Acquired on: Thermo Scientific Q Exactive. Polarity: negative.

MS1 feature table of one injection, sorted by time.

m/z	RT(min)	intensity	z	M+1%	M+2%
97.000	16.46	7.1e5	-	-	-
122.033	16.48	2.5e5	-	-	-
96.940	16.49	6.0e5	-	-	-
97.006	16.50	2.3e5	-	-	-
96.939	16.53	6.8e5	-	-	-
97.000	16.56	6.8e5	-	-	-
96.939	16.58	6.6e5	-	-	-
314.880	16.59	2.6e5	-	-	-
97.000	16.60	6.4e5	-	-	-
97.000	16.61	6.4e5	-	-	-
96.933	16.61	2.1e5	-	-	-
96.939	16.64	6.5e5	-	-	-
74.025	16.64	4.1e5	-	-	-
252.924	16.67	2.7e5	-	-	-
97.000	16.69	6.3e5	-	-	-
97.000	16.71	6.3e5	-	-	-
274.873	16.71	3.4e5	-	-	-
194.906	16.72	1.3e6	-	-	-
120.035	16.72	4.6e5	-	-	-
195.906	16.72	2.1e5	-	-	-
272.884	16.73	2.6e5	-	-	-
97.000	16.74	6.0e5	-	-	-
95.980	16.74	3.8e5	-	-	-
96.939	16.74	5.8e5	-	-	-
156.001	16.77	7.0e5	-	-	-
96.939	16.77	5.5e5	-	-	-
140.962	16.78	2.6e5	-	-	-
235.954	16.78	3.6e5	-	-	-
96.977	16.78	2.4e5	-	-	-
106.041	16.80	6.3e5	-	-	-
96.999	16.81	4.1e5	-	-	-
76.970	16.81	3.2e5	-	-	-
115.040	16.81	1.1e6	-	-	-
129.056	16.81	7.3e5	-	-	-
141.082	16.81	3.5e5	-	-	-
96.939	16.82	5.5e5	-	-	-
74.025	16.82	4.3e5	-	-	-
270.003	16.83	3.3e5	-	-	-
134.973	16.83	2.3e5	-	-	-
120.038	16.84	5.6e5	-	-	-
144.975	16.84	5.3e5	-	-	-
73.029	16.84	3.8e5	-	-	-
83.025	16.85	3.4e5	-	-	-
141.080	16.85	1.0e6	1	3	-
96.939	16.86	4.1e5	-	-	-
154.928	16.86	2.4e5	-	-	-
100.986	16.87	7.6e5	-	-	-
98.975	16.87	2.2e5	-	-	-
228.932	16.87	3.1e5	-	-	-
188.939	16.87	3.0e5	-	-	-
106.041	16.88	8.3e5	-	-	-
162.960	16.88	7.2e5	-	-	-
105.038	16.89	1.1e6	-	-	-
200.955	16.89	8.1e5	-	-	-
240.947	16.89	3.7e5	-	-	-
158.939	16.89	3.2e5	-	-	-
220.945	16.89	2.4e5	-	-	-
126.905	16.90	1.6e6	-	-	-
262.955	16.90	6.6e5	-	-	-
73.029	16.90	5.3e5	-	-	-
298.932	16.90	5.1e5	-	-	-
304.940	16.90	5.0e5	-	-	-
248.986	16.90	2.9e5	-	-	-
116.929	16.91	1.7e6	-	-	-
270.943	16.91	1.0e6	-	-	-
310.935	16.91	3.5e5	-	-	-
132.086	16.91	2.1e5	-	-	-
302.948	16.91	2.1e5	-	-	-
172.958	16.92	1.4e6	-	-	-
101.981	16.92	7.3e5	-	-	-
392.938	16.92	2.3e5	-	-	-
216.060	16.93	2.9e5	-	-	-
140.799	16.93	2.3e5	-	-	-
154.062	16.93	1.4e6	-	-	-
352.946	16.94	1.1e6	-	-	-
258.987	16.94	7.1e5	-	-	-
232.979	16.94	4.8e5	-	-	-
154.947	16.94	3.5e5	-	-	-
119.017	16.94	1.6e6	-	-	-
142.075	16.94	3.4e5	-	-	-
281.108	16.94	2.1e5	-	-	-
434.949	16.95	8.6e5	1	8	-
462.938	16.95	2.4e5	-	-	-
335.082	16.95	2.1e5	-	-	-
156.998	16.95	5.2e5	-	-	-
196.994	16.95	4.6e5	-	-	-
179.976	16.95	3.0e5	-	-	-
106.041	16.96	1.2e6	-	-	-
181.089	16.96	2.6e5	-	-	-
344.959	16.96	5.3e5	-	-	-
222.890	16.96	2.3e5	-	-	-
402.917	16.96	2.2e5	-	-	-
380.935	16.97	3.7e5	-	-	-
261.979	16.97	3.2e5	-	-	-
412.967	16.97	2.9e5	-	-	-
299.006	16.97	2.9e5	-	-	-
89.024	16.97	1.6e6	-	-	-
223.149	16.97	2.6e5	-	-	-
331.000	16.97	2.1e5	-	-	-
122.022	16.98	8.5e5	-	-	-
470.925	16.98	2.2e5	-	-	-
386.943	16.98	6.9e5	-	-	-
180.931	16.98	3.1e5	-	-	-
141.965	16.99	4.2e5	-	-	-
166.984	17.00	7.6e5	-	-	-
223.147	17.00	4.0e5	-	-	-
141.235	17.00	3.8e5	-	-	-
99.038	17.00	3.2e5	-	-	-
140.960	17.00	1.1e6	-	-	-
227.005	17.00	5.3e5	-	-	-
82.003	17.00	3.9e5	-	-	-
222.914	17.01	1.5e6	-	-	-
131.071	17.01	2.4e5	-	-	-
262.874	17.01	2.4e5	-	-	-
304.850	17.01	7.5e5	-	-	-
494.970	17.01	5.2e5	-	-	-
83.025	17.01	3.2e5	-	-	-
386.779	17.01	3.2e5	-	-	-
214.089	17.01	2.4e5	-	-	-
124.002	17.01	2.3e5	-	-	-
78.959	17.02	1.7e6	-	-	-
222.911	17.02	9.1e5	-	-	-
180.042	17.02	5.1e5	-	-	-
638.948	17.02	4.0e5	-	-	-
181.035	17.02	3.1e5	-	-	-
305.195	17.02	9.9e5	-	-	-
224.999	17.02	8.5e5	-	-	-
141.145	17.02	5.3e5	-	-	-
120.017	17.02	5.0e5	-	-	-
236.065	17.02	4.0e5	-	-	-
263.148	17.02	2.8e5	-	-	-
442.964	17.02	2.3e5	-	-	-
171.028	17.02	2.1e5	-	-	-
681.457	17.02	2.1e5	-	-	-
136.991	17.03	2.7e5	-	-	-
475.950	17.03	2.6e5	-	-	-
223.129	17.03	1.4e6	1	6	-
197.049	17.03	6.5e5	-	-	-
225.994	17.03	5.1e5	-	-	-
180.038	17.03	5.1e5	-	-	-
306.019	17.03	4.4e5	-	-	-
128.005	17.03	4.1e5	-	-	-
493.491	17.03	3.9e5	-	-	-
636.994	17.03	2.7e5	-	-	-
669.968	17.03	2.6e5	-	-	-
532.983	17.04	1.7e6	-	-	-
516.951	17.04	7.8e5	-	-	-
295.089	17.04	6.7e5	-	-	-
468.946	17.04	6.6e5	-	-	-
557.953	17.04	4.5e5	-	-	-
265.075	17.04	4.2e5	-	-	-
639.956	17.04	4.1e5	-	-	-
534.982	17.04	3.0e5	-	-	-
262.877	17.04	2.8e5	-	-	-
369.981	17.04	2.4e5	-	-	-
468.704	17.04	2.3e5	-	-	-
304.852	17.05	1.3e6	-	-	-
329.988	17.05	7.2e5	1	31	-
550.949	17.05	6.2e5	-	-	-
386.780	17.05	5.9e5	-	-	-
100.010	17.05	5.5e5	-	-	-
98.975	17.05	3.1e5	-	-	-
598.955	17.05	1.0e6	-	-	-
106.041	17.05	1.0e6	-	-	-
463.969	17.05	4.4e5	-	-	-
82.003	17.05	3.7e5	-	-	-
763.961	17.05	3.5e5	-	-	-
142.322	17.05	3.0e5	-	-	-
137.028	17.05	2.7e5	-	-	-
226.028	17.05	2.5e5	-	-	-
139.725	17.05	2.2e5	-	-	-
553.960	17.05	2.1e5	-	-	-
658.976	17.06	1.2e6	-	-	-
307.998	17.06	5.0e5	-	-	-
483.966	17.06	3.7e5	-	-	-
688.974	17.06	2.9e5	-	-	-
387.315	17.06	2.5e5	-	-	-
628.977	17.06	2.2e5	-	-	-
576.483	17.06	2.2e5	-	-	-
118.970	17.06	1.0e6	-	-	-
223.146	17.06	6.0e5	-	-	-
265.017	17.06	5.5e5	-	-	-
377.092	17.06	5.3e5	-	-	-
305.225	17.06	4.8e5	-	-	-
720.951	17.06	3.0e5	-	-	-
533.950	17.06	2.5e5	-	-	-
599.455	17.06	2.2e5	-	-	-
430.984	17.06	2.2e5	-	-	-
222.896	17.07	2.7e5	-	-	-
340.990	17.07	2.1e5	-	-	-
680.958	17.08	1.6e6	1	17	-
554.014	17.08	4.9e5	-	-	-
87.009	17.08	4.7e5	-	-	-
459.095	17.08	3.9e5	-	-	-
412.992	17.08	3.6e5	-	-	-
685.976	17.08	3.4e5	-	-	-
480.967	17.08	3.1e5	-	-	-
122.033	17.08	3.1e5	-	-	-
263.149	17.08	3.0e5	-	-	-
83.025	17.08	2.1e5	-	-	-
306.019	17.09	6.9e5	-	-	-
424.982	17.09	3.1e5	-	-	-
526.986	17.09	2.2e5	-	-	-
640.458	17.09	2.1e5	-	-	-
342.979	17.09	1.6e6	-	-	-
534.981	17.09	3.8e5	-	-	-
792.974	17.09	2.7e5	-	-	-
541.098	17.09	2.2e5	-	-	-
650.986	17.09	2.2e5	-	-	-
647.972	17.10	4.5e5	-	-	-
390.001	17.10	4.1e5	-	-	-
139.730	17.10	2.1e5	-	-	-
504.971	17.10	9.6e5	-	-	-
802.954	17.10	4.2e5	-	-	-
447.967	17.10	3.2e5	-	-	-
669.968	17.11	3.8e5	-	-	-
82.003	17.11	6.5e5	-	-	-
304.820	17.11	5.8e5	-	-	-
546.474	17.11	4.9e5	-	-	-
513.488	17.11	3.4e5	-	-	-
143.108	17.11	2.6e5	-	-	-
292.003	17.11	2.3e5	-	-	-
127.997	17.12	1.6e6	-	-	-
78.959	17.12	1.6e6	-	-	-
534.994	17.13	2.8e5	-	-	-
636.493	17.13	2.4e5	-	-	-
759.468	17.13	2.3e5	-	-	-
565.970	17.13	5.1e5	-	-	-
404.998	17.13	3.6e5	-	-	-
509.988	17.13	2.5e5	-	-	-
137.028	17.13	2.4e5	-	-	-
82.003	17.14	6.5e5	-	-	-
331.000	17.14	3.3e5	-	-	-
98.975	17.14	2.8e5	-	-	-
223.123	17.14	1.1e6	-	-	-
305.188	17.14	9.5e5	-	-	-
740.978	17.14	6.9e5	-	-	-
576.973	17.14	6.7e5	-	-	-
106.041	17.14	5.5e5	-	-	-
387.261	17.14	5.4e5	-	-	-
554.991	17.14	4.8e5	-	-	-
524.968	17.14	3.9e5	-	-	-
763.462	17.14	3.8e5	-	-	-
804.957	17.14	2.8e5	-	-	-
550.622	17.14	2.5e5	-	-	-
305.229	17.15	6.0e5	-	-	-
914.985	17.15	4.9e5	-	-	-
387.319	17.15	3.4e5	-	-	-
469.343	17.15	2.4e5	-	-	-
886.467	17.15	2.9e5	-	-	-
762.962	17.16	1.3e6	1	30	-
606.971	17.16	4.8e5	-	-	-
386.942	17.16	4.8e5	-	-	-
729.975	17.16	4.0e5	-	-	-
157.994	17.16	3.6e5	-	-	-
529.970	17.16	2.4e5	-	-	-
619.019	17.16	2.4e5	-	-	-
721.959	17.17	5.5e5	2	49	-
142.321	17.17	3.8e5	-	-	-
639.956	17.17	3.4e5	-	-	-
797.543	17.17	2.5e5	-	-	-
142.326	17.17	2.3e5	-	-	-
304.822	17.17	7.1e5	-	-	-
628.477	17.17	7.1e5	-	-	-
632.952	17.17	6.4e5	-	-	-
676.964	17.17	4.5e5	-	-	-
643.979	17.17	3.3e5	-	-	-
720.950	17.17	2.9e5	-	-	-
307.003	17.17	2.6e5	-	-	-
140.890	17.18	8.1e5	-	-	-
386.739	17.18	3.7e5	-	-	-
904.983	17.18	3.6e5	-	-	-
180.932	17.18	3.3e5	-	-	-
776.007	17.18	2.4e5	-	-	-
512.986	17.18	1.2e6	-	-	-
587.475	17.18	6.8e5	-	-	-
756.040	17.18	4.8e5	-	-	-
624.483	17.18	3.9e5	-	-	-
779.961	17.18	2.7e5	-	-	-
648.474	17.18	2.4e5	-	-	-
696.989	17.19	1.4e6	-	-	-
82.003	17.19	6.2e5	-	-	-
862.506	17.19	4.4e5	-	-	-
471.985	17.19	4.3e5	-	-	-
463.969	17.19	3.8e5	-	-	-
838.544	17.19	2.5e5	-	-	-
212.091	17.19	2.4e5	-	-	-
411.991	17.19	1.1e6	-	-	-
778.992	17.19	9.5e5	-	-	-
494.995	17.19	4.0e5	-	-	-
635.962	17.19	3.8e5	-	-	-
674.978	17.19	3.7e5	-	-	-
592.975	17.19	3.3e5	-	-	-
615.956	17.19	3.0e5	-	-	-
364.978	17.19	2.6e5	-	-	-
586.974	17.20	1.6e6	-	-	-
553.988	17.20	1.4e6	2	33	-
545.972	17.20	1.3e6	-	-	-
75.009	17.20	8.6e5	-	-	-
305.225	17.20	6.6e5	-	-	-
685.976	17.20	4.7e5	-	-	-
365.964	17.20	4.0e5	-	-	-
505.473	17.20	3.9e5	-	-	-
387.319	17.20	3.8e5	-	-	-
845.464	17.20	3.3e5	-	-	-
483.966	17.20	3.0e5	-	-	-
804.463	17.20	2.9e5	-	-	-
488.984	17.20	2.7e5	-	-	-
156.998	17.20	3.2e5	-	-	-
361.993	17.20	2.7e5	-	-	-
509.988	17.20	2.7e5	-	-	-
201.020	17.20	2.6e5	-	-	-
756.981	17.21	2.8e5	-	-	-
203.033	17.21	2.7e5	-	-	-
677.466	17.21	2.7e5	-	-	-
142.075	17.21	5.0e5	-	-	-
728.021	17.21	4.7e5	-	-	-
493.492	17.21	4.1e5	-	-	-
927.967	17.21	4.0e5	-	-	-
647.972	17.22	4.7e5	-	-	-
118.970	17.22	9.4e5	-	-	-
529.970	17.22	2.7e5	-	-	-
412.967	17.22	2.6e5	-	-	-
78.959	17.23	1.3e6	-	-	-
106.041	17.23	6.5e5	-	-	-
726.978	17.23	3.1e5	-	-	-
209.004	17.23	9.9e5	-	-	-
822.980	17.23	6.7e5	-	-	-
595.492	17.23	4.9e5	-	-	-
534.981	17.23	4.7e5	-	-	-
628.979	17.23	3.7e5	-	-	-
674.539	17.23	3.4e5	-	-	-
344.813	17.23	2.7e5	-	-	-
677.495	17.23	2.6e5	-	-	-
844.964	17.24	1.4e6	-	-	-
386.785	17.24	1.2e6	-	-	-
82.003	17.24	7.3e5	-	-	-
521.970	17.24	6.5e5	-	-	-
659.001	17.24	5.1e5	-	-	-
387.319	17.24	4.2e5	-	-	-
120.035	17.24	3.7e5	-	-	-
792.982	17.24	3.4e5	-	-	-
927.468	17.24	2.9e5	-	-	-
879.546	17.24	2.8e5	-	-	-
932.027	17.24	2.5e5	-	-	-
305.228	17.24	7.3e5	-	-	-
468.707	17.24	5.4e5	-	-	-
534.994	17.24	3.8e5	-	-	-
915.486	17.24	3.6e5	-	-	-
198.976	17.25	6.0e5	-	-	-
710.973	17.25	4.1e5	-	-	-
570.987	17.25	3.5e5	-	-	-
968.466	17.25	3.0e5	-	-	-
124.002	17.25	2.8e5	-	-	-
493.995	17.25	1.2e6	-	-	-
665.484	17.25	4.2e5	-	-	-
659.978	17.25	3.0e5	-	-	-
181.035	17.25	2.3e5	-	-	-
792.483	17.26	7.5e5	-	-	-
688.945	17.26	2.6e5	-	-	-
387.270	17.26	1.3e6	-	-	-
373.011	17.26	1.0e6	-	-	-
362.982	17.26	6.9e5	-	-	-
347.021	17.26	6.8e5	-	-	-
891.024	17.26	5.7e5	-	-	-
345.220	17.26	3.0e5	-	-	-
331.000	17.26	2.7e5	-	-	-
845.965	17.27	4.4e5	-	-	-
751.977	17.27	4.0e5	-	-	-
444.985	17.27	3.6e5	-	-	-
226.028	17.27	3.8e5	-	-	-
735.506	17.27	2.5e5	-	-	-
451.987	17.28	4.4e5	-	-	-
387.314	17.28	4.1e5	-	-	-
669.975	17.28	4.0e5	-	-	-
282.975	17.28	3.6e5	-	-	-
255.233	17.28	3.5e5	-	-	-
210.000	17.28	3.2e5	-	-	-
139.731	17.28	2.3e5	-	-	-
307.003	17.28	2.3e5	-	-	-
914.986	17.28	7.5e5	-	-	-
803.962	17.28	6.2e5	-	-	-
838.043	17.28	4.8e5	-	-	-
541.979	17.28	3.9e5	-	-	-
591.993	17.28	2.8e5	-	-	-
292.003	17.28	2.8e5	-	-	-
628.968	17.28	2.8e5	-	-	-
258.987	17.28	2.6e5	-	-	-
142.322	17.28	2.3e5	-	-	-
140.798	17.29	6.8e5	-	-	-
644.975	17.29	6.1e5	-	-	-
553.959	17.29	2.7e5	-	-	-
592.978	17.29	2.4e5	-	-	-
594.990	17.29	1.3e6	-	-	-
874.486	17.29	3.8e5	-	-	-
621.998	17.29	3.6e5	-	-	-
922.972	17.29	3.4e5	-	-	-
529.986	17.29	3.3e5	-	-	-
575.495	17.30	1.5e6	-	-	-
469.350	17.30	6.1e5	-	-	-
